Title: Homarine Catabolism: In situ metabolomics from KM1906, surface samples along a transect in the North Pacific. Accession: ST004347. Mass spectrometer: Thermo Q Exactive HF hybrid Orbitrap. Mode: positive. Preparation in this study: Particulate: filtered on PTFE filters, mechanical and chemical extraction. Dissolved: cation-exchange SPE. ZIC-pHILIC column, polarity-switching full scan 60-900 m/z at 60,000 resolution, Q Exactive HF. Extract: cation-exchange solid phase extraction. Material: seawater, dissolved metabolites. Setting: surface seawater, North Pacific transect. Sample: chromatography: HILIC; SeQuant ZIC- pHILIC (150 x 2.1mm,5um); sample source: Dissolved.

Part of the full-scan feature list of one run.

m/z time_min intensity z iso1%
200.165 2.21 2.1e5 - -
146.060 2.22 5.3e6 1 12
202.180 2.22 2.6e6 1 12
206.081 2.22 2.0e6 1 13
94.066 2.22 8.5e5 - -
124.076 2.22 5.6e5 1 9
172.076 2.22 5.0e5 1 15
251.139 2.22 1.9e5 - -
239.082 2.24 2.6e6 1 16
224.071 2.24 2.3e6 1 18
226.050 2.24 1.2e6 1 20
227.175 2.24 7.2e5 1 12
251.082 2.24 4.7e5 1 21
158.118 2.24 4.3e5 1 12
248.071 2.24 2.5e5 1 28
98.061 2.24 2.3e5 - -
170.118 2.24 2.1e5 - -
237.066 2.24 1.8e5 - -
116.017 2.24 1.8e5 - -
227.081 2.24 1.4e5 - -
99.045 2.24 1.3e5 - -
155.107 2.24 1.3e5 - -
196.087 2.24 1.3e5 - -
347.002 2.24 1.2e5 - -
216.102 2.24 1.2e5 - -
187.144 2.24 1.1e5 - -
174.055 2.25 7.0e7 1 13
188.071 2.25 5.2e6 1 15
200.071 2.25 4.2e6 1 14
151.097 2.25 3.3e6 1 7
177.065 2.25 2.6e6 - -
110.060 2.25 2.4e6 1 8
214.050 2.25 2.3e6 1 16
168.123 2.25 2.1e6 - -
202.086 2.25 1.5e6 1 14
239.139 2.25 1.4e6 1 10
197.071 2.25 1.4e6 1 20
198.055 2.25 1.2e6 1 16
178.068 2.25 1.1e6 - -
190.050 2.25 9.5e5 1 17
223.087 2.25 9.2e5 1 18
284.197 2.25 9.2e5 1 20
173.071 2.25 8.8e5 - -
213.066 2.25 8.6e5 - -
160.076 2.25 8.0e5 - -
225.066 2.25 7.8e5 1 14
161.071 2.25 7.8e5 1 12
171.055 2.25 6.7e5 1 13
88.040 2.25 5.6e5 - -
166.086 2.25 5.2e5 - -
266.081 2.25 5.2e5 1 22
150.076 2.25 4.8e5 - -
216.066 2.25 3.9e5 - -
265.061 2.25 3.5e5 1 16
186.113 2.25 3.2e5 - -
170.060 2.25 3.0e5 - -
150.055 2.25 3.0e5 - -
241.061 2.25 3.0e5 1 22
242.045 2.25 2.8e5 - -
215.045 2.25 2.8e5 - -
156.102 2.25 2.8e5 - -
264.066 2.25 2.7e5 - -
187.087 2.25 2.5e5 - -
180.102 2.25 2.5e5 - -
249.066 2.25 2.5e5 - -
271.957 2.25 2.5e5 - -
172.039 2.25 2.5e5 - -
267.077 2.25 2.4e5 - -
204.066 2.25 2.4e5 - -
202.050 2.25 2.3e5 - -
215.082 2.25 2.2e5 - -
227.046 2.25 2.1e5 - -
89.060 2.25 2.1e5 - -
185.117 2.25 2.0e5 - -
196.154 2.25 2.0e5 - -
194.118 2.25 2.0e5 - -
184.133 2.25 2.0e5 - -
172.097 2.25 1.9e5 - -
217.061 2.25 1.9e5 - -
164.071 2.25 1.8e5 - -
137.071 2.25 1.7e5 - -
122.060 2.25 1.7e5 - -
216.159 2.25 1.7e5 - -
198.149 2.25 1.7e5 - -
277.061 2.25 1.7e5 - -
191.045 2.25 1.7e5 - -
221.071 2.25 1.7e5 - -
142.086 2.25 1.5e5 - -
130.065 2.25 1.5e5 - -
212.083 2.25 1.5e5 - -
255.076 2.25 1.5e5 - -
191.081 2.25 1.5e5 - -
263.082 2.25 1.4e5 - -
95.086 2.25 1.4e5 - -
203.081 2.25 1.4e5 - -
178.050 2.25 1.4e5 - -
149.071 2.25 1.4e5 - -
243.077 2.25 1.3e5 - -
123.056 2.25 1.3e5 - -
195.134 2.25 1.3e5 - -
157.086 2.25 1.3e5 - -
291.077 2.25 1.3e5 - -
240.077 2.25 1.3e5 - -
275.082 2.25 1.3e5 - -
128.050 2.25 1.2e5 - -
280.061 2.25 1.2e5 - -
208.097 2.25 1.2e5 - -
230.045 2.25 1.2e5 - -
169.086 2.25 1.2e5 - -
248.186 2.25 1.1e5 - -
247.167 2.27 4.8e6 1 13
124.087 2.27 2.5e6 1 6
201.066 2.27 1.2e6 1 15
189.066 2.27 6.6e5 1 10
144.102 2.27 6.2e5 - -
152.071 2.27 3.8e5 - -
199.050 2.27 2.1e5 - -
217.107 2.27 1.7e5 - -
169.076 2.27 1.6e5 - -
192.084 2.27 1.5e5 - -
194.045 2.27 1.5e5 - -
280.175 2.27 1.3e5 - -
94.029 2.27 1.2e5 - -
206.140 2.27 1.1e5 - -
131.118 2.28 3.2e5 - -
140.034 2.30 4.4e6 1 8
119.061 2.30 2.1e6 1 9
163.050 2.30 2.9e5 - -
225.207 2.30 1.4e5 - -
122.024 2.31 8.4e5 1 9
125.071 2.33 4.3e5 - -
62.061 2.36 3.4e5 - -
89.108 2.36 2.5e5 - -
128.954 2.37 2.7e5 - -
170.071 2.42 4.2e5 1 14
175.075 2.42 2.6e5 - -
176.079 2.42 1.4e5 - -
147.055 2.45 2.2e6 1 11
89.072 2.45 2.6e5 - -
187.050 2.45 2.2e5 - -
359.243 2.45 1.7e5 - -
314.185 2.47 2.0e5 - -
144.982 2.51 3.2e5 - -
146.980 2.51 1.6e5 - -
86.061 2.56 1.7e5 - -
112.062 2.56 1.6e5 - -
122.024 2.57 3.2e5 - -
146.060 2.59 5.3e6 1 11
138.055 2.59 7.8e5 - -
198.066 2.59 1.2e5 - -
123.056 2.64 1.5e5 - -
175.050 2.68 1.2e5 - -
87.092 2.70 3.1e5 - -
102.059 2.71 1.3e5 - -
97.040 2.74 4.3e5 1 6
96.045 2.76 5.2e6 1 0
97.048 2.76 3.5e5 - -
190.050 2.77 3.5e5 - -
69.045 2.83 3.1e5 - -
62.061 2.86 3.0e5 - -
130.086 2.91 4.8e5 1 7
150.055 2.91 1.6e5 - -
175.039 2.97 2.0e5 - -
125.060 2.97 1.1e5 - -
87.092 3.05 2.6e5 - -
89.108 3.05 1.8e5 - -
62.061 3.21 2.9e5 - -
87.092 3.28 2.6e5 - -
120.056 3.35 6.0e5 1 9
186.066 3.35 1.3e5 - -
140.034 3.41 9.3e5 - -
122.024 3.42 6.2e5 1 10
135.055 3.53 1.3e5 - -
110.060 3.55 1.2e5 - -
62.061 3.56 3.0e5 - -
112.062 3.56 1.9e5 - -
150.113 3.58 6.5e5 - -
100.076 3.58 2.4e5 - -
236.952 3.59 3.1e5 - -
89.108 3.61 1.7e5 - -
75.056 3.61 1.4e5 - -
296.046 3.64 2.9e6 - -
173.071 3.65 2.8e5 1 15
70.066 3.67 4.0e5 1 6
182.165 3.70 1.3e5 1 13
131.118 3.72 2.0e5 - -
116.071 3.76 4.5e6 1 6
98.061 3.76 2.4e5 1 7
114.111 3.76 1.5e5 - -
97.040 3.78 1.4e5 - -
110.060 3.82 5.3e5 - -
127.050 3.84 2.0e5 - -
124.040 3.85 1.3e7 1 8
97.040 3.85 3.0e5 1 7
125.037 3.85 1.5e5 - -
130.053 3.87 1.4e5 - -
115.123 3.88 4.0e5 - -
265.004 3.91 2.2e5 - -
126.046 3.93 2.8e5 - -
207.090 3.95 1.3e5 - -
